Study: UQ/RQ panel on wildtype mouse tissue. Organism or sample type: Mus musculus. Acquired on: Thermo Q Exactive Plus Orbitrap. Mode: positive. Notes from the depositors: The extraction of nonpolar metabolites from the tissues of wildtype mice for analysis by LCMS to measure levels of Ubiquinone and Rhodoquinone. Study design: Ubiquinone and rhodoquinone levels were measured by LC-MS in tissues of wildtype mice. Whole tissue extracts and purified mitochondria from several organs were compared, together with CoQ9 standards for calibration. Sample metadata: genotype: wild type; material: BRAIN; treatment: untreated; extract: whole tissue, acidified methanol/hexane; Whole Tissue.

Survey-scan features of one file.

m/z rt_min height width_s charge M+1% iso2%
844.533 1.23 4.7e4 8 - - -
741.528 1.23 4.3e4 9 - - -
817.551 1.23 3.9e4 7 - - -
760.218 1.23 3.6e4 17 - - -
874.497 1.23 3.4e4 2 - - -
866.470 1.23 3.1e4 7 - - -
792.315 1.23 3.1e4 1 - - -
908.530 1.23 2.7e4 2 - - -
776.265 1.23 7.8e4 45 - - -
768.265 1.23 5.9e4 29 - - -
882.511 1.23 4.8e4 2 - - -
692.526 1.24 3.7e4 4 - - -
828.540 1.24 5.3e4 3 - - -
761.877 1.24 2.9e4 1 - - -
796.040 1.24 3.0e4 9 - - -
868.471 1.24 4.2e4 3 - - -
861.502 1.25 4.6e4 1 - - -
792.250 1.25 3.7e4 3 - - -
739.550 1.25 2.8e4 16 - - -
855.562 1.25 2.6e4 1 - - -
601.516 1.25 2.4e4 13 - - -
761.304 1.25 3.5e4 3 - - -
769.446 1.26 3.7e4 1 - - -
792.316 1.26 3.1e4 3 - - -
869.487 1.26 3.0e4 1 - - -
861.521 1.26 3.4e4 1 - - -
758.225 1.26 2.7e4 25 - - -
764.534 1.27 7.8e4 1 - - -
773.588 1.27 4.5e4 2 - - -
829.544 1.27 3.5e4 14 - - -
855.574 1.27 2.6e4 2 - - -
714.544 1.27 3.8e4 16 - - -
853.513 1.27 3.2e4 8 - - -
925.523 1.27 2.5e4 2 - - -
692.526 1.28 3.4e4 14 - - -
881.521 1.28 3.3e4 6 - - -
828.549 1.28 6.1e4 9 - - -
792.443 1.28 6.2e4 1 - - -
623.502 1.28 2.4e4 13 - - -
831.578 1.29 5.8e4 3 - - -
846.494 1.29 2.9e4 4 - - -
878.512 1.29 2.9e4 3 - - -
792.043 1.29 2.8e4 2 - - -
784.041 1.29 2.8e4 3 - - -
776.325 1.29 7.3e4 14 - - -
768.323 1.29 5.8e4 15 - - -
882.512 1.29 5.0e4 7 - - -
854.565 1.29 4.3e4 1 - - -
716.550 1.29 3.5e4 14 - - -
817.554 1.29 3.2e4 4 - - -
862.533 1.29 3.2e4 3 - - -
875.501 1.29 3.1e4 3 - - -
788.039 1.29 2.4e4 1 - - -
880.509 1.30 6.0e4 3 - - -
902.573 1.30 3.1e4 11 - - -
761.877 1.30 2.6e4 1 - - -
845.532 1.30 3.2e4 4 - - -
821.538 1.30 3.0e4 1 - - -
925.523 1.30 2.9e4 1 - - -
868.471 1.31 4.3e4 1 - - -
866.479 1.31 2.8e4 2 - - -
892.502 1.31 3.5e4 7 - - -
883.526 1.31 3.3e4 18 - - -
760.300 1.31 5.7e4 16 - - -
877.520 1.31 3.1e4 4 - - -
792.315 1.31 2.6e4 1 - - -
908.527 1.32 2.6e4 4 - - -
880.500 1.32 5.3e4 1 - - -
769.445 1.32 3.5e4 2 - - -
792.250 1.32 3.4e4 2 - - -
831.564 1.32 4.9e4 2 - - -
853.518 1.32 2.6e4 1 - - -
803.574 1.33 6.1e4 14 - - -
765.539 1.33 4.1e4 3 - - -
741.528 1.33 3.9e4 34 - - -
761.878 1.33 2.5e4 1 - - -
929.778 1.33 2.5e4 8 - - -
925.513 1.33 2.4e4 1 - - -
889.577 1.33 5.3e4 20 - - -
620.436 1.33 5.8e4 1 - - -
831.577 1.33 5.5e4 3 - - -
874.497 1.33 3.6e4 5 - - -
788.034 1.33 3.0e4 2 - - -
862.529 1.33 3.0e4 2 - - -
841.566 1.34 5.5e4 8 - - -
877.511 1.34 2.5e4 3 - - -
842.564 1.34 2.4e4 1 - - -
773.581 1.34 4.7e4 4 - - -
742.543 1.34 4.4e4 18 - - -
861.514 1.34 3.8e4 5 - - -
821.537 1.34 3.1e4 4 - - -
850.526 1.34 2.6e4 1 - - -
864.532 1.35 2.8e4 4 - - -
906.615 1.35 5.1e4 1 - - -
708.509 1.35 2.9e4 12 - - -
875.498 1.35 2.7e4 7 - - -
860.634 1.35 2.7e4 1 - - -
804.036 1.36 3.0e4 2 - - -
845.539 1.36 2.7e4 2 - - -
925.517 1.36 2.5e4 3 - - -
